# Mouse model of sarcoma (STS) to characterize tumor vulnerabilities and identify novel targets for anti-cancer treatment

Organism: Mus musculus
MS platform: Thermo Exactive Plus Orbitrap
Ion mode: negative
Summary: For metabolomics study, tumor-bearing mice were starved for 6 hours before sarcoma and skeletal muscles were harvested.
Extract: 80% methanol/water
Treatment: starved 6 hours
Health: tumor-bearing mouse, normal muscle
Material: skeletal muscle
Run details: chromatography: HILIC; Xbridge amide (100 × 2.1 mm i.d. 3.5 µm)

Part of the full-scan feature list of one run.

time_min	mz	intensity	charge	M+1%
9.03	883.272	8.8e4	-	-
9.03	716.797	8.0e4	-	-
9.03	337.975	8.0e4	-	-
9.03	724.788	7.8e4	-	-
9.03	855.250	7.4e4	-	-
9.03	828.858	7.0e4	-	-
9.03	868.755	7.0e4	-	-
9.03	914.291	6.7e4	2	101
9.03	807.756	6.4e4	-	-
9.03	108.975	6.2e4	-	-
9.03	815.812	6.2e4	-	-
9.03	928.794	5.9e4	-	-
9.03	952.231	5.6e4	-	-
9.03	705.845	5.6e4	-	-
9.03	989.800	5.5e4	-	-
9.03	926.795	5.4e4	-	-
9.03	918.748	4.9e4	-	-
9.03	137.227	4.9e4	-	-
9.03	813.813	4.7e4	-	-
9.03	728.797	4.7e4	-	-
9.03	471.899	3.3e4	-	-
9.03	294.912	1.9e4	-	-
9.04	157.012	1.4e5	-	-
9.04	156.927	1.3e5	-	-
9.04	864.305	6.1e4	-	-
9.04	254.957	5.5e4	-	-
9.04	822.761	5.2e4	-	-
9.04	972.694	4.2e4	-	-
9.04	398.893	4.1e4	-	-
9.06	156.925	1.4e5	-	-
9.06	528.832	1.0e5	-	-
9.06	157.005	8.8e4	-	-
9.06	780.824	6.9e4	-	-
9.06	789.794	6.5e4	-	-
9.06	702.846	6.2e4	-	-
9.06	790.790	5.4e4	-	-
9.06	553.881	5.0e4	-	-
9.06	366.961	4.8e4	-	-
9.06	228.039	4.3e4	-	-
9.06	651.858	4.1e4	-	-
9.06	511.889	4.0e4	-	-
9.08	494.957	6.5e4	-	-
9.08	159.998	5.9e4	-	-
9.08	339.933	5.8e4	-	-
9.08	868.796	5.2e4	-	-
9.08	803.778	4.7e4	-	-
9.08	955.222	4.3e4	-	-
9.08	263.475	4.1e4	-	-
9.10	805.758	1.8e5	-	-
9.10	156.968	1.5e5	-	-
9.10	905.734	9.4e4	-	-
9.10	689.314	5.4e4	-	-
9.10	638.823	4.2e4	-	-
9.10	254.950	3.9e4	-	-
9.12	412.907	2.1e5	-	-
9.12	256.947	1.9e5	-	-
9.12	454.900	1.8e5	-	-
9.12	591.837	1.6e5	-	-
9.12	584.867	1.4e5	-	-
9.12	922.704	1.4e5	1	48
9.12	768.819	1.1e5	-	-
9.12	674.799	1.0e5	-	-
9.12	494.854	9.9e4	-	-
9.12	299.003	9.2e4	-	-
9.12	314.931	8.1e4	-	-
9.12	666.807	8.1e4	-	-
9.12	157.016	8.0e4	-	-
9.12	648.800	7.0e4	-	-
9.12	706.782	6.9e4	-	-
9.12	564.791	6.9e4	-	-
9.12	396.981	6.7e4	-	-
9.12	429.860	5.9e4	-	-
9.12	658.791	5.6e4	-	-
9.12	586.865	5.4e4	-	-
9.12	706.891	4.5e4	-	-
9.12	157.033	4.0e4	-	-
9.12	944.736	3.9e4	-	-
9.12	113.000	3.7e4	-	-
9.12	202.939	3.2e4	-	-
9.14	354.925	2.7e5	-	-
9.14	824.727	1.7e5	1	29
9.14	160.968	1.3e5	-	-
9.14	466.874	7.3e4	-	-
9.14	566.850	7.1e4	-	-
9.14	356.923	6.6e4	-	-
9.14	294.921	3.5e4	-	-
9.14	468.872	2.5e4	-	-
9.16	788.766	1.0e5	-	-
9.16	331.883	4.0e4	-	-
9.16	536.862	3.7e4	-	-
9.16	790.767	3.6e4	-	-
9.16	926.698	3.6e4	-	-
9.16	146.025	3.5e4	-	-
9.16	298.917	3.3e4	-	-
9.16	512.879	2.9e4	-	-
9.16	258.945	2.4e4	-	-
9.18	546.823	3.5e5	1	12
9.18	726.750	1.9e5	1	19
9.18	314.980	1.4e5	-	-
9.18	486.889	1.2e5	-	-
9.18	590.814	1.2e5	-	-
9.18	137.996	8.7e4	-	-
9.18	290.935	7.2e4	-	-
9.18	630.769	6.9e4	-	-
9.18	298.899	6.3e4	-	-
9.18	550.818	5.3e4	-	-
9.18	390.912	4.2e4	-	-
9.18	488.888	3.9e4	-	-
9.18	221.985	3.8e4	-	-
9.18	647.805	3.0e4	-	-
9.18	474.922	2.9e4	-	-
9.20	388.912	2.4e5	-	-
9.20	432.816	2.2e5	-	-
9.20	628.772	1.7e5	-	-
9.20	530.792	1.5e5	-	-
9.20	378.865	1.3e5	-	-
9.20	476.842	1.1e5	-	-
9.20	376.945	1.1e5	-	-
9.20	492.837	1.1e5	-	-
9.20	116.960	1.0e5	-	-
9.20	252.039	1.0e5	-	-
9.20	396.876	8.8e4	-	-
9.20	370.947	8.3e4	-	-
9.20	337.092	8.2e4	-	-
9.20	426.868	7.9e4	-	-
9.20	532.790	7.4e4	-	-
9.20	690.788	7.3e4	-	-
9.20	289.995	7.2e4	-	-
9.20	434.814	7.1e4	-	-
9.20	524.844	6.7e4	-	-
9.20	314.113	5.9e4	-	-
9.20	494.835	5.6e4	-	-
9.20	592.811	5.5e4	-	-
9.20	466.813	5.3e4	-	-
9.20	216.994	5.1e4	-	-
9.20	468.924	5.0e4	-	-
9.20	368.836	4.8e4	-	-
9.20	478.840	4.5e4	-	-
9.20	114.056	3.6e4	-	-
9.20	144.954	2.7e4	-	-
9.20	354.866	2.7e4	-	-
9.20	227.202	2.5e4	-	-
9.20	193.957	2.5e4	-	-
9.20	215.010	2.1e4	-	-
9.22	334.839	2.9e5	-	-
9.22	239.115	2.3e5	1	12
9.22	196.926	1.9e5	-	-
9.22	328.891	1.7e5	-	-
9.22	254.891	1.4e5	-	-
9.22	232.902	1.3e5	-	-
9.22	216.135	1.2e5	-	-
9.22	280.888	1.1e5	-	-
9.22	394.860	1.1e5	-	-
9.22	160.949	1.1e5	-	-
9.22	230.913	9.7e4	-	-
9.22	296.883	9.1e4	-	-
9.22	238.859	8.5e4	-	-
9.22	336.837	7.9e4	-	-
9.22	214.936	6.2e4	-	-
9.22	192.018	5.9e4	-	-
9.22	463.978	5.8e4	-	-
9.22	272.970	4.5e4	-	-
9.22	336.854	4.5e4	-	-
9.22	387.973	4.4e4	-	-
9.22	380.863	4.1e4	-	-
9.22	246.063	3.5e4	-	-
9.22	194.956	3.5e4	-	-
9.22	264.961	3.4e4	-	-
9.22	145.062	3.3e4	-	-
9.22	304.229	3.0e4	-	-
9.22	282.886	2.8e4	-	-
9.22	172.958	2.5e4	-	-
9.22	132.946	2.4e4	-	-
9.22	256.237	2.1e4	-	-
9.24	334.896	3.6e5	-	-
9.24	572.862	3.3e5	-	-
9.24	174.992	3.0e5	-	-
9.24	134.047	2.9e5	-	-
9.24	225.099	2.8e5	-	-
9.24	432.873	2.1e5	-	-
9.24	394.935	2.0e5	-	-
9.24	378.905	1.7e5	-	-
9.24	530.849	1.3e5	-	-
9.24	476.882	1.3e5	-	-
9.24	574.859	1.2e5	-	-
9.24	588.892	1.1e5	-	-
9.24	628.829	1.0e5	-	-
9.24	159.015	9.1e4	-	-
9.24	612.798	6.5e4	-	-
9.24	532.846	5.9e4	-	-
9.24	510.861	4.5e4	-	-
9.24	133.014	4.0e4	-	-
9.24	271.105	3.7e4	-	-
9.24	284.268	2.0e4	-	-
9.26	314.906	2.3e5	-	-
9.26	280.927	2.2e5	-	-
9.26	296.959	1.2e5	-	-
9.26	572.919	1.1e5	-	-
9.26	412.883	9.8e4	-	-
9.26	322.956	7.5e4	-	-
9.26	202.026	6.0e4	-	-
9.26	420.933	5.4e4	-	-
9.26	168.078	2.6e4	-	-
9.28	540.912	3.4e5	-	-
9.28	298.932	3.2e5	-	-
9.28	622.918	3.2e5	-	-
9.28	482.928	2.7e5	-	-
9.28	306.982	1.9e5	-	-
9.28	556.945	1.7e5	-	-
9.28	662.910	1.6e5	-	-
9.28	460.964	1.5e5	-	-
9.28	236.065	1.5e5	-	-
9.28	744.913	1.1e5	-	-
9.28	368.920	9.6e4	-	-
9.28	802.900	9.3e4	-	-
9.28	142.996	8.5e4	-	-
9.28	330.943	7.7e4	-	-
9.28	185.043	3.5e4	-	-
9.30	388.985	3.3e5	-	-
9.30	540.969	3.2e5	-	-
9.30	564.932	2.5e5	-	-
9.30	728.940	2.4e5	1	44
9.30	614.933	2.3e5	1	17
9.30	704.923	2.1e5	-	-
9.30	470.987	2.0e5	-	-
9.30	380.935	2.0e5	-	-
9.30	810.944	1.4e5	-	-
9.30	462.938	1.3e5	-	-
9.30	876.916	1.3e5	-	-
9.30	712.910	1.3e5	-	-
9.30	794.914	1.3e5	-	-
9.30	608.941	1.1e5	-	-
9.30	346.974	1.0e5	-	-
9.30	526.936	9.5e4	-	-
9.30	826.918	7.6e4	-	-
9.30	412.946	7.3e4	-	-
9.30	494.949	6.7e4	-	-
9.30	428.978	6.2e4	-	-
9.30	544.940	5.8e4	-	-
9.32	466.954	3.6e5	-	-
9.32	264.016	3.1e5	1	24
9.32	746.990	3.0e5	-	-
9.32	770.953	3.0e5	-	-
9.32	696.937	2.4e5	-	-
9.32	778.941	2.3e5	-	-
9.32	828.993	2.2e5	-	-
9.32	606.999	2.2e5	-	-
9.32	794.971	2.1e5	1	43
9.32	387.003	2.0e5	-	-
9.32	852.958	1.9e5	-	-
9.32	860.945	1.8e5	-	-
9.32	552.990	1.7e5	1	33
9.32	868.932	1.2e5	-	-
9.32	608.995	1.2e5	-	-
9.32	958.921	1.2e5	-	-
9.32	692.941	9.6e4	-	-
9.32	966.908	8.8e4	-	-
9.32	622.947	8.5e4	-	-
9.32	643.952	8.5e4	-	-
9.32	684.954	8.1e4	-	-
9.32	614.961	8.0e4	-	-
9.32	910.997	7.8e4	-	-
9.32	737.935	7.8e4	-	-
9.32	365.032	7.8e4	-	-
9.32	733.942	7.5e4	-	-
9.32	982.938	7.3e4	-	-
9.34	813.020	3.3e5	1	24
9.34	844.971	2.8e5	1	20
9.34	918.985	2.6e5	-	-
9.34	942.948	2.3e5	1	31
9.34	675.027	1.2e5	-	-
9.34	705.989	1.1e5	-	-
9.34	758.972	1.1e5	-	-
9.34	412.992	1.1e5	-	-
9.34	757.032	6.7e4	-	-
9.34	504.996	6.4e4	-	-
9.34	717.000	6.4e4	-	-
9.34	348.015	6.3e4	-	-
9.34	840.974	6.0e4	-	-
9.34	725.955	6.0e4	-	-
9.34	602.949	5.3e4	-	-
9.34	304.994	3.4e4	-	-
9.36	926.972	2.4e5	-	-
9.36	879.050	2.0e5	1	28
9.36	985.015	1.9e5	-	-
9.36	676.969	1.5e5	-	-
9.36	627.979	1.5e5	-	-
9.36	586.976	1.2e5	2	50
9.36	709.981	1.1e5	-	-
9.36	701.026	1.1e5	-	-
9.36	594.962	1.0e5	-	-
9.36	818.931	9.9e4	1	65
9.36	950.934	9.7e4	-	-
9.36	966.965	9.6e4	-	-
9.36	961.054	8.2e4	-	-
9.36	610.971	7.6e4	-	-
9.36	773.005	7.2e4	-	-
9.36	545.015	6.8e4	-	-
9.36	422.993	5.8e4	-	-
9.36	787.993	5.6e4	-	-
9.36	708.945	4.7e4	-	-
9.36	688.977	4.6e4	-	-
9.36	627.020	4.3e4	-	-
9.38	903.011	3.7e5	1	22
9.38	762.966	3.5e5	-	-
9.38	537.016	3.4e5	1	18
9.38	778.997	3.0e5	1	31
9.38	619.022	2.2e5	-	-
9.38	141.026	2.1e5	-	-
9.38	895.023	1.9e5	-	-
9.38	140.963	1.6e5	-	-
9.38	717.969	1.5e5	-	-
9.38	668.979	1.5e5	-	-
9.38	720.954	1.5e5	1	47
9.38	635.965	1.4e5	-	-
9.38	223.031	1.3e5	-	-
9.38	528.967	1.2e5	-	-
9.38	861.001	1.1e5	-	-
9.38	884.962	1.1e5	1	55
9.38	876.975	9.7e4	-	-
9.38	639.957	9.2e4	-	-
9.38	884.904	8.2e4	-	-
9.38	545.972	8.1e4	-	-
9.38	223.029	6.7e4	-	-
9.38	736.928	6.5e4	-	-
9.38	655.961	6.4e4	-	-
9.38	658.957	6.1e4	-	-
9.38	811.950	5.9e4	-	-
9.38	673.030	5.7e4	-	-
9.38	647.974	5.7e4	-	-
9.38	750.985	5.5e4	-	-
9.38	447.035	5.4e4	-	-
9.38	799.973	5.1e4	-	-
9.38	908.922	2.4e4	-	-
9.40	331.000	3.4e5	-	-
9.40	446.964	2.7e5	-	-
9.40	141.008	2.3e5	-	-
9.40	396.972	2.2e5	-	-
9.40	260.976	2.0e5	-	-
9.40	802.958	1.8e5	1	44
9.40	413.004	1.7e5	-	-
9.40	141.037	1.7e5	-	-
9.40	469.009	1.6e5	-	-
9.40	381.010	1.6e5	-	-
9.40	478.974	1.5e5	-	-
9.40	265.008	1.5e5	-	-
9.40	560.978	1.4e5	-	-
9.40	340.990	1.4e5	-	-
9.40	638.949	1.3e5	-	-
9.40	141.028	1.3e5	-	-
9.40	463.012	1.3e5	-	-
9.40	155.033	1.3e5	-	-
9.40	141.004	1.3e5	-	-
9.40	248.997	1.3e5	-	-
9.40	550.950	1.2e5	-	-
9.40	900.936	1.1e5	-	-
9.40	642.983	1.1e5	1	49
9.40	634.997	9.9e4	-	-
9.40	724.988	8.4e4	-	-
9.40	576.953	7.9e4	-	-
9.40	495.008	6.9e4	-	-
9.40	647.944	6.7e4	-	-
9.40	504.971	5.3e4	-	-
9.40	600.971	5.3e4	-	-
9.40	223.035	5.3e4	-	-
9.40	924.896	4.0e4	-	-
9.42	140.999	2.2e5	-	-
9.42	386.944	1.0e5	-	-
9.42	340.051	5.7e4	-	-
9.42	565.970	5.7e4	-	-
9.42	116.973	4.7e4	-	-
9.42	185.112	4.7e4	-	-
9.43	304.940	7.1e4	-	-
9.43	201.020	6.8e4	-	-
9.43	258.047	5.8e4	-	-
9.43	328.964	5.5e4	-	-
9.43	212.065	4.9e4	-	-
9.43	143.991	4.8e4	-	-
9.43	222.015	4.5e4	-	-
9.43	626.942	4.2e4	-	-
9.43	584.940	3.3e4	-	-
9.45	119.017	2.8e5	-	-
9.45	171.028	1.1e5	-	-
9.45	654.924	9.1e4	-	-
9.45	421.002	7.6e4	-	-
9.45	572.919	7.0e4	-	-
9.45	518.967	5.6e4	-	-
9.45	566.925	4.4e4	-	-
9.45	265.075	4.2e4	-	-
9.45	326.000	4.1e4	-	-
9.45	467.957	3.9e4	-	-
9.45	638.892	3.9e4	-	-
9.45	517.955	3.6e4	-	-
9.45	284.123	3.2e4	-	-
9.45	227.005	3.2e4	-	-
9.47	200.955	2.2e5	-	-
9.47	314.969	1.7e5	-	-
9.47	225.099	1.4e5	-	-
9.47	474.941	1.1e5	-	-
9.47	338.999	1.1e5	-	-
